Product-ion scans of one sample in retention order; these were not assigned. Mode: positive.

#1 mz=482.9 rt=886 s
strong: [89.1,133.2,283.5]
medium: [177.3,239.4,284.5,465.8,482.9]
weak: [195.3]

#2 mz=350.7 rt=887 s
strong: [89.1,151.2]
medium: [71.2,130.2,133.2,173.5,173.5,183.4,249.8,256.8]

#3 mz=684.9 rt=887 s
strong: [114.2,173.5,225.3,239.3,339.6,355.4,359.4,360.4,429.5,430.5]

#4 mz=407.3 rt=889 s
strong: [407.3]
medium: [173.5,195.3]
weak: [69.4,89.1,130.1,213.1,239.4,379.3,407.7]

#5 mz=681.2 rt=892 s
strong: [439.6,495.8,496.8,551.9,552.9,608.0,609.0,664.1,665.1]
medium: [173.5]

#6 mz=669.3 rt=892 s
strong: [283.5,311.6,669.3]
medium: [173.5,284.5,312.6]

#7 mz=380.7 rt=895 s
strong: [89.1,133.2,173.5,195.3]
medium: [151.2,177.3,196.3,363.7]
weak: [278.5,334.4]

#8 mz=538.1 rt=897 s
strong: [281.6,282.6,283.6,299.6,538.1]
medium: [300.6]
weak: [173.5]

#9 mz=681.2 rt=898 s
strong: [495.8,496.8,552.9,609.0,665.1,666.1]
medium: [440.6,497.8,551.9,610.0]

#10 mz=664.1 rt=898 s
strong: [439.6,495.8,496.8,551.9,608.0,609.0,664.1]
medium: [383.5,440.6,552.9]

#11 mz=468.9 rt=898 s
strong: [89.1,133.2,283.5]
medium: [177.3,239.4,284.5,427.6,451.8,468.9]
weak: [195.3]

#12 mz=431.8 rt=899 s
strong: [148.2,165.3,309.6,431.8]
medium: [105.1,147.2,149.2,173.5,310.6]
weak: [166.3]

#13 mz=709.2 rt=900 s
strong: [439.6,495.8,496.8,551.9,552.9,608.0,609.0,664.1,665.1,709.2]

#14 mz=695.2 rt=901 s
strong: [439.6,495.8,496.8,551.9,552.9,608.0,609.0,664.1,665.1]
medium: [311.6]

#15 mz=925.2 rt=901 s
strong: [285.3,299.4,355.4,356.4,359.4,360.4,371.5,372.5,429.5,430.5]

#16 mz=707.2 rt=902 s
strong: [439.6,495.8,496.8,551.9,552.9,608.0,609.0,664.1,665.1,666.1]

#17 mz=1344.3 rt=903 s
strong: [173.5,439.6,495.8,496.8,551.9,552.9,608.0,609.0,664.1,665.1]

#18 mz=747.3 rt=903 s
strong: [87.2]
medium: [120.6,135.4,146.8,151.5,173.5,201.2,234.5,494.5,536.1]

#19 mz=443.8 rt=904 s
strong: [173.5,173.5,443.8]
medium: [415.9]
weak: [115.6,127.8,185.1,205.9,228.0,262.3]

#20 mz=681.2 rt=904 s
strong: [439.6,495.8,496.8,551.9,552.9,608.0,609.0,664.1,665.1]
medium: [440.6]

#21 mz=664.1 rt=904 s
strong: [439.6,495.8,496.8,551.9,552.9,608.0,609.0,664.1]
medium: [383.5,440.6]

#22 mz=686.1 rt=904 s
strong: [686.1]
medium: [101.2,173.5,339.6,340.6,355.4,357.4,359.4,430.5,431.5]

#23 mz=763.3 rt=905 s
strong: [100.2,101.2,173.5]
medium: [342.3,551.9,608.0]
weak: [101.2,335.4,368.7,412.0]

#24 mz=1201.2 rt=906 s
strong: [281.6,282.6,283.6,299.6,538.1,539.1]
medium: [146.8,173.5,300.6]
weak: [916.3]

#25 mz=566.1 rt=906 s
strong: [281.6,282.6,299.6,309.6,310.6,327.7,566.1]
medium: [283.6,311.6,328.7]

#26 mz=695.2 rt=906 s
strong: [439.6,495.8,496.8,551.9,552.9,608.0,609.0,664.1,665.1]
medium: [440.6]

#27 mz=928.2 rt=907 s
strong: [173.5,285.3,287.3,299.4,355.4,356.4,357.4,360.4,361.4,373.5]

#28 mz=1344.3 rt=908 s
strong: [439.6,495.8,496.8,551.9,552.9,608.0,609.0,664.1,665.1]
medium: [440.6]

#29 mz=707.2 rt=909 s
strong: [439.6,495.8,496.8,551.9,552.9,608.0,609.0,664.1,665.1]
medium: [666.1]

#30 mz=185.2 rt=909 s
strong: [99.1,117.1,118.1,121.1,140.1,141.1,144.1,173.5,173.5]
medium: [103.1]

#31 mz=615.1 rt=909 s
strong: [89.1,133.2,177.3,415.7,416.7,615.1]
medium: [130.2,173.5,283.5,598.1]

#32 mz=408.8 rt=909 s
strong: [89.1,133.2,195.3]
medium: [151.2,196.3,197.4,391.7]
weak: [173.5,177.3]

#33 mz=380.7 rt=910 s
strong: [89.1,133.2,195.3]
medium: [151.2,173.5,177.3,363.7]
weak: [130.2,146.8,196.3]

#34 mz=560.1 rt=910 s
strong: [560.1]
medium: [89.1,146.8,146.9,173.5,255.5,269.5,283.5,329.7,517.4]

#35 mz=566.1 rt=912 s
strong: [281.6,282.6,299.6,309.6,310.6,327.7,566.1]
medium: [283.6,311.6,328.7]

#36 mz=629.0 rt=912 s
strong: [516.8,629.0]
medium: [89.1,133.2,173.5,404.5,415.7,517.8,629.1]
weak: [177.3]

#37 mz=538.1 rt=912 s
strong: [281.6,282.6,282.6,283.6,299.6,300.6]
medium: [284.6]
weak: [146.8,301.6]

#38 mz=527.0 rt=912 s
strong: [89.1,133.2,177.3,327.5,328.5]
medium: [130.2,173.5,239.4,509.9,527.0]

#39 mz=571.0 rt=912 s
strong: [89.1,133.2,177.3,371.6,372.6,571.0]
medium: [87.1,134.2,173.5,283.5]

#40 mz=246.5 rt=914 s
strong: [246.5]
medium: [88.2,106.2,173.5,228.5]
weak: [57.1,70.1,71.2,102.2,173.5]

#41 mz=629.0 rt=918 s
strong: [516.8,629.0]
medium: [89.1,133.2,404.5,415.7,517.8]
weak: [136.2,173.5,629.1]

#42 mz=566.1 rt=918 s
strong: [281.6,282.6,282.6,283.6,300.6,309.6,310.6,310.6,311.6,328.7]

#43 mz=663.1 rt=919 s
strong: [233.4,439.6,495.8,551.9,608.0]
medium: [173.5,383.5]

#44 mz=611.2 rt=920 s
strong: [173.5,281.6,282.6,299.6,309.6,310.6,327.7,566.1,567.1]
medium: [173.5]

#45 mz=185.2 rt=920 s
strong: [117.1,118.1,121.1,140.1,141.1,144.1,145.1]
medium: [62.0,173.5,185.2]

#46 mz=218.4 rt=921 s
strong: [173.5,218.4]
medium: [70.1,88.2,106.2,177.1,200.4]
weak: [57.1,71.2,102.2]

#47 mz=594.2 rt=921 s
strong: [173.5,310.6,310.6,311.6,328.7]
medium: [173.5,282.6,309.6,312.6,327.7]

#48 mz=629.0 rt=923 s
strong: [516.8,629.0]
medium: [89.1,133.2,404.5,415.7,517.8]
weak: [136.2,173.5,588.1]

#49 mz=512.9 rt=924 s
strong: [89.1,133.2,327.5]
medium: [173.5,177.3,283.5,328.5,495.9,512.9]
weak: [134.2]

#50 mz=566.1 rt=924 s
strong: [281.6,282.6,299.6,309.6,310.6,311.6,327.7,566.1]
medium: [283.6,328.7]

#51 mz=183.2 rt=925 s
strong: [60.0,101.1,119.1,142.1]
medium: [114.1,173.5]
weak: [57.0,129.1,173.5]

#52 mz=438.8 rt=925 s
strong: [89.1,133.2,239.4,240.4]
medium: [90.2,134.2,173.5,177.3,195.3,423.8]

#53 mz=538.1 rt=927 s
strong: [281.6,282.6,283.6,299.6,538.1]
medium: [300.6]

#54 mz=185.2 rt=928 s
strong: [99.1,117.1,118.1,121.1,140.1,141.1,144.1]
medium: [59.0,62.0,100.1]

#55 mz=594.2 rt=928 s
strong: [309.6,310.6,311.6,327.7,594.2]
medium: [173.5,282.6,328.7]

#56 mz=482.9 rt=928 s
strong: [89.1,133.2,134.2,173.5,177.3,283.5,284.5]
medium: [90.2,173.5,327.5]

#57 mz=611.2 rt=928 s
strong: [281.6,282.6,299.6,309.6,310.6,311.6,327.7,566.1,567.1]
medium: [283.6]

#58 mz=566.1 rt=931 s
strong: [281.6,282.6,299.6,309.6,310.6,311.6,327.7,566.1]
medium: [283.6,300.6]

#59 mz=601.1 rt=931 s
strong: [89.1,133.2,173.5,177.3,415.7,416.7,560.1,601.1]
medium: [173.5,561.1]

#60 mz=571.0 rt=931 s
strong: [89.1,133.2,177.3,371.6,372.6,571.0]
medium: [134.2,221.4]
weak: [173.5,327.5]

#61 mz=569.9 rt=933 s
strong: [89.1,133.2,177.3,371.6]
medium: [173.5,283.5,554.0]
weak: [87.1,569.9]

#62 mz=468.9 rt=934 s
strong: [89.1,133.2,283.5]
medium: [177.3,239.4,284.5,451.8,468.9]
weak: [130.2]

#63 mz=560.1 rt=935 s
strong: [173.5,560.1]
weak: [77.1,89.1,176.6,233.2,252.5,255.5,467.7,505.3]

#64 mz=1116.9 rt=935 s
strong: [569.9,571.0]
medium: [173.5,173.5,173.6,457.7,458.7]

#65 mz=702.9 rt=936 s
strong: [114.2,223.3,285.3,299.4,355.4,356.4,359.4,371.5,429.5]
medium: [445.6]

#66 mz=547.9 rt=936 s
strong: [193.2,305.4]
medium: [89.1,113.2,151.2,173.5,173.5,173.6,306.4]
weak: [117.2]

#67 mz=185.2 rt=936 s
strong: [117.1,118.1,121.1,140.1,141.1,144.1,145.1]
medium: [62.0,122.1,173.5]

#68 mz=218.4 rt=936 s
strong: [218.4]
medium: [70.1,88.2,106.2,173.5,173.5,200.4]
weak: [57.1,102.2,136.1]

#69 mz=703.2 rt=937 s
strong: [223.3,285.3,299.4,355.4,356.4,359.4,360.4,371.5,372.5,430.5]

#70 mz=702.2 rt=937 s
strong: [223.3,285.3,299.4,355.4,359.4,371.5,429.5,445.6]
medium: [114.2,225.3]

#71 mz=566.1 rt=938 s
strong: [281.6,282.6,299.6,309.6,310.6,311.6,327.7,566.1]
medium: [283.6,300.6]

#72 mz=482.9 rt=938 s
strong: [89.1,133.2,283.5]
medium: [177.3,239.4,284.5,465.8,482.9]

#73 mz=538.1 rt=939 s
strong: [281.6,282.6,282.6,283.6,299.6,300.6]
medium: [284.6]

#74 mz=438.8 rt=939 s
strong: [89.1,133.2,239.4]
medium: [177.3,240.4,421.8]
weak: [151.2]

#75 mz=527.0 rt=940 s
strong: [89.1,133.2,177.3,327.5]
medium: [173.5,283.5,328.5,509.9,527.0]
weak: [239.4]

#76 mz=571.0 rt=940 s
strong: [89.1,133.2,177.3,371.6,372.6,571.0]
medium: [87.1,173.5,221.4,554.0]

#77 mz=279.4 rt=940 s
strong: [146.8,173.5,202.3,219.3,220.3]
medium: [69.8,97.9,101.6,146.8,146.8]

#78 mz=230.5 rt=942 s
strong: [58.1,145.1,173.5,230.5]
medium: [62.1,122.1,144.1,166.1,189.2,212.4]

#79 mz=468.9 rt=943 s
strong: [89.1,133.2,283.5]
medium: [173.5,177.3,239.4,284.5,451.8,468.9]

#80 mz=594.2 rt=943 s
strong: [309.6,310.6,311.6,327.7,594.2]
medium: [173.5,328.7]

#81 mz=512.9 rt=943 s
strong: [89.1,133.2,177.3,327.5]
medium: [134.2,283.5,328.5,471.7,495.9,512.9]

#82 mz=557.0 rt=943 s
strong: [89.1,133.2,173.5,177.3,371.6,372.6,557.0]
medium: [85.2,130.2,327.5]

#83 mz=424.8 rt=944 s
strong: [89.1,133.2,239.4]
medium: [173.5,177.3,195.3,240.4,407.7]
weak: [151.2]

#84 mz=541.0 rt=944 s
strong: [89.1,133.2,177.3,327.5]
medium: [134.2,283.5,284.6,328.5,541.0,541.1]

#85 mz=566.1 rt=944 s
strong: [281.6,282.6,283.6,299.6,309.6,310.6,311.6,327.7,566.1]
medium: [300.6]

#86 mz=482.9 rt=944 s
strong: [89.1,133.2,177.3,283.5,284.5]
medium: [90.2,134.2,173.5,285.5,467.8]

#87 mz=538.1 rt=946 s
strong: [281.6,282.6,283.6,299.6,538.1]
medium: [300.6]

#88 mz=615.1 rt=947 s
strong: [89.1,133.2,173.5,177.3,415.7,615.1]
medium: [90.2,130.2,173.5,416.7]

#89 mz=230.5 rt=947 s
strong: [58.1,230.5]
medium: [62.1,122.1,144.1,145.1,166.1,173.5,173.5,189.2]

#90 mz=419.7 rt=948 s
strong: [71.2,85.2,149.2,173.5]
medium: [130.1,171.3,201.3,369.8,386.7,402.6]

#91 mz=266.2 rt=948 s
strong: [63.0,91.1,130.1,225.4]
medium: [59.3,100.2,173.5,173.5,210.4,266.5]

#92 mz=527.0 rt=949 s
strong: [89.1,133.2,327.5]
medium: [173.5,177.3,283.5,328.5,509.9,527.0]
weak: [239.4]

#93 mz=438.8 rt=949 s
strong: [89.1,133.2,239.4]
medium: [151.2,177.3,240.4]
weak: [421.8]

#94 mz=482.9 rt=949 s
strong: [89.1,133.2,283.5]
medium: [130.2,177.3,284.5,465.8,482.9]
weak: [195.3,483.0]

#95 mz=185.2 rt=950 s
strong: [99.1,117.1,118.1,121.1,140.1,141.1,144.1,173.5]
medium: [100.1,173.5]

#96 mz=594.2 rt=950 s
strong: [309.6,310.6,311.6,327.7,594.2]
medium: [328.7]

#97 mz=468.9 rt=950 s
strong: [89.1,133.2,283.5]
medium: [130.2,173.5,177.3,239.4,284.5,451.8]
weak: [195.3]

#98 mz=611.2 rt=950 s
strong: [281.6,282.6,299.6,309.6,310.6,327.7,566.1,567.1]
medium: [283.6,311.6]

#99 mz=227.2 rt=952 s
strong: [91.1,141.1]
medium: [118.1,119.1,140.1,142.1,159.1,173.5,185.2,186.2]

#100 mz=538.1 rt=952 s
strong: [281.6,282.6,283.6,299.6,538.1]
medium: [300.6]

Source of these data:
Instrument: Orbitrap ID-X
Study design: Interlaboratory comparison of LC-MS analysis of marine dissolved organic matter and algal extracts. Samples include algal extracts (A), a mixture (M), and dilutions/mixtures thereof, with blanks and QC mixes measured in triplicate in positive mode.
Run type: pooled QC
Method: Orbitrap ID-X, positive mode, MS2
Dataset: DOM Interlab-LCMS 2021 - lab13
MassIVE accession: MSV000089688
